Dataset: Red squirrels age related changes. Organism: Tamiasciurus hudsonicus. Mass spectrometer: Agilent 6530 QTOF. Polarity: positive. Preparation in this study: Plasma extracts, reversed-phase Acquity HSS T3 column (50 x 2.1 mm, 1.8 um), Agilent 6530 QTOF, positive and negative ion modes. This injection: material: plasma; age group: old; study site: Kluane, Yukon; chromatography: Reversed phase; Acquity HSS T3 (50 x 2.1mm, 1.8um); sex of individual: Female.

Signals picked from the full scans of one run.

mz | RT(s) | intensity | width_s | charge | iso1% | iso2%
182.565 | 522 | 1.9e4 | 9 | 1 | 5 | 4
212.091 | 523 | 1.4e4 | 5 | - | - | -
427.092 | 523 | 6.2e3 | 8 | 1 | 25 | 39
431.104 | 523 | 5.3e3 | 10 | 1 | 28 | -
213.107 | 523 | 5.7e3 | 5 | - | - | -
181.084 | 524 | 7.1e3 | 12 | 1 | 13 | -
211.097 | 524 | 5.7e3 | 7 | - | - | -
247.154 | 524 | 5.5e3 | 5 | - | - | -
228.066 | 526 | 4.0e3 | 5 | - | - | -
223.097 | 527 | 4.1e3 | 6 | - | - | -
256.192 | 530 | 1.1e4 | 5 | 1 | 20 | -
437.237 | 532 | 2.5e4 | 4 | 1 | 20 | 5
432.280 | 532 | 1.1e4 | 4 | 1 | 24 | 5
415.254 | 532 | 8.2e3 | 4 | 1 | 24 | -
260.091 | 534 | 5.6e3 | 5 | - | - | -
241.106 | 535 | 5.8e3 | 8 | - | - | -
238.109 | 535 | 9.7e3 | 5 | - | - | -
494.218 | 539 | 8.2e3 | 6 | 1 | 26 | 12
183.099 | 544 | 1.5e4 | 5 | 1 | 13 | -
143.106 | 544 | 1.3e4 | 5 | 1 | 12 | -
125.096 | 544 | 1.3e4 | 5 | - | - | -
285.148 | 545 | 1.9e4 | 5 | 1 | 24 | 6
366.192 | 545 | 1.6e4 | 5 | 1 | 27 | -
241.158 | 545 | 7.9e3 | 5 | - | - | -
235.088 | 545 | 7.0e3 | 5 | 2 | 24 | -
97.101 | 545 | 4.7e3 | 5 | 1 | 12 | -
719.304 | 545 | 5.3e3 | 4 | 1 | 46 | -
192.066 | 551 | 4.7e3 | 5 | - | - | -
216.160 | 552 | 5.1e3 | 5 | - | - | -
216.158 | 553 | 4.7e3 | 4 | - | - | -
224.128 | 553 | 3.8e3 | 7 | - | - | -
424.210 | 563 | 4.4e3 | 5 | - | - | -
466.223 | 566 | 4.4e3 | 5 | 1 | 26 | 16
212.092 | 567 | 1.1e4 | 5 | - | - | -
239.129 | 571 | 4.1e3 | 7 | - | - | -
225.111 | 574 | 5.4e3 | 6 | - | - | -
308.186 | 575 | 1.2e4 | 5 | 1 | 26 | -
481.262 | 575 | 2.1e4 | 4 | 1 | 23 | 6
476.306 | 575 | 9.7e3 | 4 | 1 | 26 | 5
459.280 | 575 | 7.1e3 | 4 | 1 | 27 | -
